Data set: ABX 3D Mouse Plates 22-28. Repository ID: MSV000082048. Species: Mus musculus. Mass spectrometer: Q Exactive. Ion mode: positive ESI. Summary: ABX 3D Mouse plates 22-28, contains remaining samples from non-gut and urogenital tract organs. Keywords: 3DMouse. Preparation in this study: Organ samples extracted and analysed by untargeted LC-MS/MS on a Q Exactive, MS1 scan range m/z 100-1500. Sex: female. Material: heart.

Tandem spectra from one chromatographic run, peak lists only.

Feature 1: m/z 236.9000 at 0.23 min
mz <- c(149.011, 176.059, 195.003, 162.043, 122.924, 169.986, 184.013, 209.043, 191.034, 210.025, 151.952)
intensity <- c(999, 414, 261, 241, 142, 134, 130, 112, 86, 65, 55)

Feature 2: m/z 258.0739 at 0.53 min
mz <- c(164.023, 146.012, 218.070, 128.002, 104.107, 228.054, 174.007, 140.068, 200.060, 202.002, 155.997, 246.063, 236.081, 210.044)
intensity <- c(999, 910, 888, 614, 459, 372, 305, 237, 110, 78, 73, 67, 66, 64)

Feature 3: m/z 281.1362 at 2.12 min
mz <- c(281.136, 237.110, 64.085, 79.890)
intensity <- c(999, 103, 57, 54)

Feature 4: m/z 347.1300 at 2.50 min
mz <- c(136.062, 284.092, 208.061, 268.095, 226.086, 256.098, 84.081, 164.071, 166.050, 163.901)
intensity <- c(999, 174, 156, 81, 75, 56, 49, 45, 40, 39)

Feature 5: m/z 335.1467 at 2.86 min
mz <- c(335.146, 303.119, 147.034, 239.856, 270.091, 181.045, 110.914)
intensity <- c(999, 63, 55, 54, 53, 49, 47)

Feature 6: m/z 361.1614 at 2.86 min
mz <- c(361.165, 273.124, 317.137, 104.107, 293.891, 301.170, 342.980, 301.116, 95.050, 306.163, 273.153, 67.893)
intensity <- c(999, 129, 107, 84, 67, 63, 60, 59, 58, 57, 55, 49)

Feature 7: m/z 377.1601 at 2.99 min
mz <- c(377.157, 257.103, 240.841, 151.071, 195.833, 66.043, 157.017, 161.841, 75.910)
intensity <- c(999, 446, 81, 77, 72, 67, 64, 63, 57)

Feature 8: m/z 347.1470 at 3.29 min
mz <- c(347.147, 136.062, 286.196, 262.940, 220.887, 64.974)
intensity <- c(999, 91, 13, 13, 12, 11)

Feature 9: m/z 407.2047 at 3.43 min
mz <- c(407.204, 389.190, 190.218, 317.248, 158.923)
intensity <- c(999, 49, 49, 47, 43)

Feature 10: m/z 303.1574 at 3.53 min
mz <- c(303.157, 183.061, 242.100, 232.038, 285.147, 81.070, 130.173, 107.050, 141.956, 90.104, 51.990)
intensity <- c(999, 86, 82, 78, 75, 74, 73, 71, 69, 65, 61)

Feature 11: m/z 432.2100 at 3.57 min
mz <- c(432.207, 86.097, 206.804, 427.477, 78.961, 99.047, 53.970)
intensity <- c(999, 70, 64, 63, 50, 49, 43)

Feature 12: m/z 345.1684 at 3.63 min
mz <- c(345.168, 232.928, 74.056, 54.058)
intensity <- c(999, 179, 68, 63)

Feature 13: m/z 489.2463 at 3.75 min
mz <- c(489.247, 184.073, 247.780, 104.107, 71.919)
intensity <- c(999, 318, 35, 34, 29)

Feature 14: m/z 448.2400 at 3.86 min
mz <- c(448.245, 79.055, 145.102, 85.029, 142.084, 67.054, 147.080, 145.066, 232.199)
intensity <- c(999, 124, 122, 116, 116, 115, 115, 115, 110)

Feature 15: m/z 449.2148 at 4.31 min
mz <- c(449.211, 417.190, 268.994, 185.780, 200.999, 105.069, 184.793, 104.988, 75.082, 66.039, 54.970)
intensity <- c(999, 73, 40, 37, 37, 35, 35, 32, 30, 28, 27)

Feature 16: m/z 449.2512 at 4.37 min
mz <- c(123.055, 417.187, 431.239, 141.071, 384.894, 274.322, 106.876, 136.885, 60.023)
intensity <- c(999, 754, 611, 517, 431, 397, 383, 383, 340)

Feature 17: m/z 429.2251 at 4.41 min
mz <- c(429.231, 368.280, 369.196, 276.232, 356.004, 81.070, 113.880, 358.732, 93.070)
intensity <- c(999, 49, 36, 35, 31, 30, 29, 25, 22)

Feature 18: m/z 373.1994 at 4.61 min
mz <- c(373.199, 81.070, 107.049, 93.070, 157.102, 109.065, 95.085, 149.096, 107.086, 79.054, 355.189, 143.086, 119.086, 105.070)
intensity <- c(999, 146, 135, 112, 107, 103, 103, 101, 99, 98, 97, 96, 92, 85)

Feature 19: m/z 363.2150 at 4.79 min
mz <- c(363.215, 149.060, 151.075, 132.834, 203.051, 184.073, 97.048)
intensity <- c(999, 89, 65, 64, 63, 61, 51)

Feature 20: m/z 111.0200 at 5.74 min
mz <- c(88.004, 87.004, 97.010, 89.002, 70.942, 77.999, 98.007, 88.952, 96.009, 55.055, 70.958, 72.937, 78.999, 67.055)
intensity <- c(999, 731, 363, 236, 220, 175, 95, 75, 64, 45, 37, 34, 32, 21)

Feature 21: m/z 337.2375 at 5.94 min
mz <- c(81.070, 95.086, 67.055, 69.070, 337.235, 151.112, 133.101, 147.117, 83.086, 105.070, 57.034, 55.055, 109.101, 79.055)
intensity <- c(999, 748, 644, 573, 504, 404, 374, 370, 363, 345, 330, 321, 310, 292)

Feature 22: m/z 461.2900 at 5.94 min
mz <- c(461.290, 184.073, 271.957, 233.116, 70.982, 245.305, 61.039)
intensity <- c(999, 488, 56, 55, 50, 49, 44)

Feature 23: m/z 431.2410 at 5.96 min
mz <- c(431.240, 184.073, 185.076, 236.241, 164.961, 242.090)
intensity <- c(999, 115, 21, 20, 19, 18)

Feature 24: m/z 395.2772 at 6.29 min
mz <- c(395.276, 184.074, 86.097, 321.243, 81.070, 392.274, 142.028, 71.086, 118.115, 178.933, 69.070)
intensity <- c(999, 31, 28, 25, 25, 18, 18, 16, 16, 15, 13)

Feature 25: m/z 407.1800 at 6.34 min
mz <- c(407.184, 184.073, 319.153, 86.097, 191.104, 179.189, 130.055, 70.948)
intensity <- c(999, 347, 88, 76, 58, 51, 48, 45)

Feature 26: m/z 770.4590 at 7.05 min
mz <- c(184.073, 86.097, 587.393, 146.982, 125.000, 588.398, 104.107)
intensity <- c(999, 472, 121, 84, 49, 23, 22)

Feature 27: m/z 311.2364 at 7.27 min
mz <- c(311.235, 293.226, 81.070, 141.127, 181.101, 71.086, 95.086, 57.070, 223.147, 69.070, 209.132, 213.163, 227.180, 121.101)
intensity <- c(999, 554, 376, 303, 264, 260, 218, 166, 165, 112, 109, 103, 97, 90)

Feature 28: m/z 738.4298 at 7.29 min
mz <- c(184.073, 86.097, 185.077, 555.367, 679.356, 125.000, 104.107, 556.377, 512.494)
intensity <- c(999, 338, 184, 116, 68, 38, 30, 22, 21)

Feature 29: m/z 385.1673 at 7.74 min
mz <- c(189.006, 385.168, 140.984, 174.990, 170.995, 185.011, 211.026, 209.011, 143.000, 184.074, 157.016, 167.001, 131.000, 223.026)
intensity <- c(999, 856, 379, 288, 255, 239, 186, 185, 159, 154, 153, 153, 149, 146)

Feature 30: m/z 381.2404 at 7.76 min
mz <- c(381.240, 184.074, 91.909, 81.070, 289.251)
intensity <- c(999, 33, 32, 24, 24)

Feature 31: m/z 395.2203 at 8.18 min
mz <- c(331.178, 174.990, 189.006, 173.011, 313.167, 349.189, 177.006, 158.995, 116.972, 185.011, 116.985, 145.016, 170.995, 203.021)
intensity <- c(999, 778, 766, 665, 549, 527, 409, 404, 394, 301, 271, 254, 249, 215)

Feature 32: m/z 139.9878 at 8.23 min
mz <- c(116.972, 57.935, 74.097, 98.961, 139.988)
intensity <- c(999, 169, 131, 100, 49)

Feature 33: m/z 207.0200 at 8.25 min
mz <- c(115.964, 133.975, 184.002, 165.991, 116.972, 156.991)
intensity <- c(999, 231, 103, 65, 43, 43)

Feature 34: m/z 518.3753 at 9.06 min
mz <- c(361.193, 417.256, 473.318, 305.130, 249.068, 362.193, 474.323, 418.261, 57.070)
intensity <- c(999, 480, 380, 321, 93, 88, 61, 57, 30)

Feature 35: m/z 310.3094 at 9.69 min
mz <- c(310.308, 246.977, 142.955, 264.988, 245.986)
intensity <- c(999, 424, 108, 92, 79)

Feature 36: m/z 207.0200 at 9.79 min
mz <- c(115.964, 133.975, 184.002, 165.991, 156.991, 116.972)
intensity <- c(999, 208, 124, 73, 51, 40)

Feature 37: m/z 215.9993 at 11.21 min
mz <- c(87.977, 173.989, 145.968, 84.001)
intensity <- c(999, 536, 59, 53)

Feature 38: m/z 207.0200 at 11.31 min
mz <- c(115.964, 133.975, 184.002, 165.992, 156.991)
intensity <- c(999, 282, 133, 77, 43)

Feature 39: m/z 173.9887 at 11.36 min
mz <- c(118.967, 132.081)
intensity <- c(999, 873)

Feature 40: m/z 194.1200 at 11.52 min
mz <- c(194.117, 135.044, 58.066, 87.977, 79.918)
intensity <- c(999, 682, 225, 85, 47)

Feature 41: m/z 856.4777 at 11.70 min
mz <- c(305.980, 104.107, 306.982, 102.092, 86.097, 146.982, 58.066, 289.984)
intensity <- c(999, 567, 118, 45, 34, 28, 25, 21)

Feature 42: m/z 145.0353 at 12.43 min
mz <- c(122.019, 121.966, 62.930, 103.956, 126.955, 84.960, 97.008, 118.968, 55.935, 90.948, 104.009)
intensity <- c(999, 897, 136, 135, 85, 83, 63, 49, 39, 37, 36)
